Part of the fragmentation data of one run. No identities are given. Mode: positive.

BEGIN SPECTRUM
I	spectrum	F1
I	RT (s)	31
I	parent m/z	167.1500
84.959, 100%
102.970, 24%
120.980, 14%
125.986, 2%
138.991, 2%
139.122, 1%
143.996, 7%
167.154, 67%
END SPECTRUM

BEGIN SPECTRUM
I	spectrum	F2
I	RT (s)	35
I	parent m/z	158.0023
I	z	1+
75.935, 1%
78.997, 12%
88.952, 3%
97.007, 46%
105.976, 1%
106.991, 58%
111.968, 10%
116.961, 2%
120.023, 1%
125.002, 100%
129.978, 4%
130.007, 2%
134.972, 2%
139.963, 1%
148.018, 2%
158.002, 2%
END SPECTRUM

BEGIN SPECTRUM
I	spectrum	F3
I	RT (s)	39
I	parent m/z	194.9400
82.945, 4%
96.995, 10%
118.880, 11%
121.065, 5%
126.895, 11%
135.044, 42%
136.047, 100%
138.092, 6%
140.972, 9%
149.096, 7%
177.917, 6%
END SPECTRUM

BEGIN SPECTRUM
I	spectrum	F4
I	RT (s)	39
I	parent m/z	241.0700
79.975, 2%
80.948, 100%
92.906, 2%
124.897, 11%
140.070, 11%
159.064, 4%
181.047, 14%
181.902, 11%
199.883, 3%
223.108, 4%
END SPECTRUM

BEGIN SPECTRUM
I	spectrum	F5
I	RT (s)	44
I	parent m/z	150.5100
86.962, 6%
87.004, 13%
88.965, 7%
89.059, 10%
97.971, 27%
99.003, 8%
100.024, 14%
105.003, 10%
106.976, 100%
109.978, 11%
113.963, 8%
115.981, 63%
118.983, 36%
121.088, 98%
122.019, 25%
124.986, 7%
127.989, 28%
128.019, 32%
135.104, 31%
END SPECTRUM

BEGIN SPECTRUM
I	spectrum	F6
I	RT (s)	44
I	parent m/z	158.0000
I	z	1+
78.997, 12%
84.959, 56%
97.007, 47%
98.059, 1%
102.091, 1%
102.970, 13%
106.992, 56%
111.968, 2%
116.962, 1%
120.023, 1%
120.980, 7%
125.002, 100%
125.986, 1%
130.008, 2%
134.972, 1%
143.996, 2%
148.018, 2%
158.002, 2%
END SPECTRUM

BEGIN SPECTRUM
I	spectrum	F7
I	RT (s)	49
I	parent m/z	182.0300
80.945, 4%
98.955, 1%
112.965, 2%
116.966, 20%
130.981, 16%
131.953, 3%
144.960, 1%
144.997, 8%
149.940, 1%
153.907, 16%
154.981, 2%
156.997, 6%
159.013, 100%
159.984, 1%
168.013, 1%
168.894, 17%
175.008, 1%
182.029, 1%
END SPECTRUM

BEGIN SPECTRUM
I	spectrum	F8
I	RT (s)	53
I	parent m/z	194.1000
107.049, 8%
135.043, 100%
138.066, 5%
156.076, 4%
166.061, 1%
170.973, 1%
176.069, 2%
181.071, 1%
194.102, 71%
END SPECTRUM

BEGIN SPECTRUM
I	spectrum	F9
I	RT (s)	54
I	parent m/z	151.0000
89.059, 100%
100.024, 1%
106.976, 3%
107.070, 4%
115.981, 2%
118.983, 2%
127.989, 2%
128.019, 3%
133.085, 3%
END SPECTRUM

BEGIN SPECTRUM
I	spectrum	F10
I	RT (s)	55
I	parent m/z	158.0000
78.997, 10%
84.959, 3%
97.007, 48%
106.992, 53%
111.968, 2%
120.023, 2%
125.002, 100%
130.007, 2%
148.018, 2%
158.002, 2%
END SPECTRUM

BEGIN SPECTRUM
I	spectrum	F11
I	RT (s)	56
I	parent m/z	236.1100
117.054, 5%
149.059, 3%
159.065, 100%
177.053, 3%
178.090, 1%
212.948, 1%
219.022, 1%
END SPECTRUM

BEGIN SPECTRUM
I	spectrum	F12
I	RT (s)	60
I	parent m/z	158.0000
78.997, 10%
97.007, 47%
106.992, 55%
111.968, 2%
120.023, 1%
125.002, 100%
130.007, 1%
148.018, 2%
158.002, 2%
END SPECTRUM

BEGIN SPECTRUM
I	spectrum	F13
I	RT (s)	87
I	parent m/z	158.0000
78.997, 11%
97.007, 43%
106.992, 50%
111.968, 2%
120.023, 1%
125.002, 100%
129.979, 1%
130.008, 2%
148.018, 2%
158.003, 2%
END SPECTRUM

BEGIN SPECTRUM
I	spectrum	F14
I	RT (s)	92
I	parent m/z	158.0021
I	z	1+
78.997, 9%
97.007, 44%
106.991, 50%
111.968, 2%
125.002, 100%
129.978, 1%
130.007, 2%
148.018, 2%
158.003, 2%
END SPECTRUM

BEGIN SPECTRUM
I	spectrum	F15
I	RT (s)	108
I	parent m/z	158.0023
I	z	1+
78.997, 10%
97.007, 45%
106.992, 51%
111.968, 2%
120.023, 1%
125.002, 100%
130.008, 2%
148.018, 3%
158.003, 2%
END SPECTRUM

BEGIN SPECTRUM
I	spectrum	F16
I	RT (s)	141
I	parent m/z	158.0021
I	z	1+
78.997, 11%
97.007, 46%
98.060, 8%
104.034, 1%
106.991, 53%
111.968, 2%
125.002, 100%
126.054, 2%
130.007, 2%
148.018, 2%
158.002, 2%
END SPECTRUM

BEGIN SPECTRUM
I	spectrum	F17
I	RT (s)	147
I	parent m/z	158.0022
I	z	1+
78.997, 11%
97.007, 45%
98.060, 2%
106.991, 53%
111.968, 1%
120.023, 1%
125.002, 100%
130.007, 2%
148.018, 3%
158.003, 3%
END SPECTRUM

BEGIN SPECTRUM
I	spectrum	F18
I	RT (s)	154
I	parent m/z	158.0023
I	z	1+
78.997, 11%
97.007, 42%
98.060, 2%
102.091, 1%
106.992, 56%
111.968, 2%
120.023, 2%
125.002, 100%
130.008, 2%
148.018, 1%
158.002, 2%
END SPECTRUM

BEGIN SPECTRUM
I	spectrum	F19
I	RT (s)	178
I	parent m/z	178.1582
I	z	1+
88.021, 6%
91.054, 6%
108.079, 1%
119.049, 19%
131.974, 2%
134.971, 1%
149.120, 1%
149.984, 1%
163.127, 1%
178.158, 100%
END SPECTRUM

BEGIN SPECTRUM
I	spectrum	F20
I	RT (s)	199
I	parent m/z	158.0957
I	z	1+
78.997, 3%
97.007, 12%
106.991, 14%
125.002, 28%
130.007, 1%
148.018, 1%
158.096, 100%
END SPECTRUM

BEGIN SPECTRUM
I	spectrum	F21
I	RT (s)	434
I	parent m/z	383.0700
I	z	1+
287.116, 2%
288.124, 5%
289.132, 79%
303.148, 14%
383.074, 100%
END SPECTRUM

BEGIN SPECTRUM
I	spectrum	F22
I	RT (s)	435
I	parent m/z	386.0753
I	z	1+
116.870, 1%
185.198, 1%
213.089, 1%
231.137, 1%
289.130, 2%
290.135, 64%
291.120, 1%
291.155, 1%
304.151, 12%
319.153, 1%
323.146, 1%
323.183, 1%
333.134, 1%
337.126, 1%
351.179, 1%
386.075, 100%
END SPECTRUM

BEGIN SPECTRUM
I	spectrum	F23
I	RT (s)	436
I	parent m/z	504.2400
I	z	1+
83.049, 100%
88.930, 2%
153.054, 2%
221.080, 2%
324.195, 4%
332.163, 3%
350.174, 10%
352.190, 17%
378.167, 20%
380.184, 9%
394.200, 3%
404.186, 3%
422.192, 17%
448.172, 9%
469.955, 3%
504.242, 3%
END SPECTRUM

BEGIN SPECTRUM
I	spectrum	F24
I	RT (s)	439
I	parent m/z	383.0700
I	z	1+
84.940, 1%
136.852, 1%
153.031, 1%
175.148, 1%
213.090, 1%
231.878, 1%
273.109, 1%
288.124, 2%
289.132, 73%
292.802, 1%
303.148, 12%
316.120, 1%
383.074, 100%
END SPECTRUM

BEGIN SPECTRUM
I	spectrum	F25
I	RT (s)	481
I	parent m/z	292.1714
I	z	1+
100.075, 11%
156.138, 100%
292.172, 11%
END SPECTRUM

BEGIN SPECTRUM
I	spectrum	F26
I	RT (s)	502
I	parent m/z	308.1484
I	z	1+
116.052, 38%
137.041, 1%
172.115, 29%
204.087, 2%
213.089, 1%
231.101, 2%
231.137, 2%
259.095, 2%
291.157, 2%
308.148, 100%
END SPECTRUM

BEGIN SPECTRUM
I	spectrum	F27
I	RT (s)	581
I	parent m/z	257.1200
95.049, 1%
105.033, 100%
229.122, 10%
240.096, 7%
257.118, 16%
END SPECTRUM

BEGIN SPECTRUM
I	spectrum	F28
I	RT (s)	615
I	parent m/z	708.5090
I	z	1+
221.928, 4%
327.076, 7%
383.138, 27%
439.201, 50%
495.263, 100%
515.446, 5%
551.325, 40%
607.389, 49%
663.447, 40%
END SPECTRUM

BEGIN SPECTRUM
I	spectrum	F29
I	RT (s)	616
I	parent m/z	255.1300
83.085, 2%
100.075, 1%
130.158, 100%
156.138, 11%
END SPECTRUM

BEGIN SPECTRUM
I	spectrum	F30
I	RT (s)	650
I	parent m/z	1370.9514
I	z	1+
280.986, 2%
299.673, 2%
325.027, 3%
360.880, 3%
383.139, 16%
439.200, 43%
495.264, 100%
500.020, 2%
551.326, 53%
607.388, 55%
663.451, 78%
708.505, 9%
796.257, 3%
END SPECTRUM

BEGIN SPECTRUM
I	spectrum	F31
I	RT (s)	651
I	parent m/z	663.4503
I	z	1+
147.116, 1%
251.045, 2%
307.107, 1%
327.076, 28%
383.139, 42%
439.201, 60%
495.263, 100%
551.326, 46%
607.388, 25%
663.451, 5%
END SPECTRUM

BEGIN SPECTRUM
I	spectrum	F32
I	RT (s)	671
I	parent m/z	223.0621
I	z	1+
112.966, 22%
140.961, 15%
145.132, 8%
145.173, 8%
158.972, 15%
202.032, 10%
223.062, 100%
END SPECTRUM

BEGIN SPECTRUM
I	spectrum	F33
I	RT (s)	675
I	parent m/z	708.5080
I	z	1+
91.910, 2%
164.915, 1%
213.792, 1%
327.075, 11%
329.320, 1%
362.140, 1%
375.929, 2%
383.139, 33%
404.735, 2%
439.202, 53%
444.293, 2%
495.263, 100%
551.325, 48%
607.388, 52%
663.452, 30%
END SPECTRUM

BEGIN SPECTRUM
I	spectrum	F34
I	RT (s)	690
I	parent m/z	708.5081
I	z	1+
327.077, 16%
383.140, 22%
439.201, 52%
495.264, 100%
551.325, 50%
607.388, 56%
663.448, 36%
END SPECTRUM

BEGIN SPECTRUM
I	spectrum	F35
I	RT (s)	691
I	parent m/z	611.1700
91.057, 16%
141.038, 4%
184.800, 3%
223.063, 5%
238.960, 4%
278.210, 4%
281.294, 28%
282.277, 100%
283.283, 12%
285.007, 5%
299.303, 26%
309.324, 20%
310.308, 87%
311.313, 20%
327.336, 22%
355.069, 21%
387.724, 4%
565.564, 24%
566.566, 7%
END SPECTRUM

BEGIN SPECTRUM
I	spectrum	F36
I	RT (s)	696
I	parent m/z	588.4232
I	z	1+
131.049, 7%
172.087, 5%
337.274, 6%
393.709, 6%
399.213, 12%
425.266, 100%
455.278, 13%
511.340, 21%
END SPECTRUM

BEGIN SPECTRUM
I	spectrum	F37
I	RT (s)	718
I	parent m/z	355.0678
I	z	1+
91.057, 94%
91.914, 7%
114.073, 6%
268.977, 27%
285.009, 100%
295.202, 5%
303.018, 23%
355.069, 73%
END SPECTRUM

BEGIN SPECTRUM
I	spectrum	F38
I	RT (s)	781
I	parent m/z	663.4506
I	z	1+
147.116, 1%
251.045, 1%
327.076, 24%
383.140, 41%
439.201, 65%
495.264, 100%
551.326, 45%
551.411, 1%
607.387, 26%
663.453, 5%
END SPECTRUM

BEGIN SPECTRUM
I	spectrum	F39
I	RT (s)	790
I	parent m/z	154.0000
79.996, 4%
89.002, 44%
89.962, 7%
90.000, 48%
98.007, 17%
99.006, 38%
101.011, 100%
102.010, 5%
109.076, 6%
110.016, 14%
112.966, 29%
112.978, 24%
113.016, 16%
117.959, 15%
119.957, 20%
130.967, 5%
130.977, 7%
130.988, 22%
135.970, 7%
136.969, 6%
137.968, 5%
142.973, 5%
148.976, 7%
END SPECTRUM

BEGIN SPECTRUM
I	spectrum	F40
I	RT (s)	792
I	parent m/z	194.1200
81.935, 1%
107.049, 3%
111.968, 11%
111.984, 1%
117.956, 1%
118.954, 1%
123.969, 1%
129.978, 6%
130.016, 3%
135.043, 50%
138.956, 1%
141.970, 4%
141.979, 1%
147.956, 1%
147.966, 2%
149.059, 1%
152.946, 1%
165.977, 1%
170.957, 1%
170.972, 3%
170.984, 1%
194.117, 100%
END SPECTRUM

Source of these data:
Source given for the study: environmental samples
MS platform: Q Exactive
Sample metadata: method: C18 reverse phase, positive mode, Q Exactive; setting: Amazon rain-forest soil; material: soil dissolved organic matter; extract: solid phase extraction (PPL), methanol
Dataset: Soil DOM
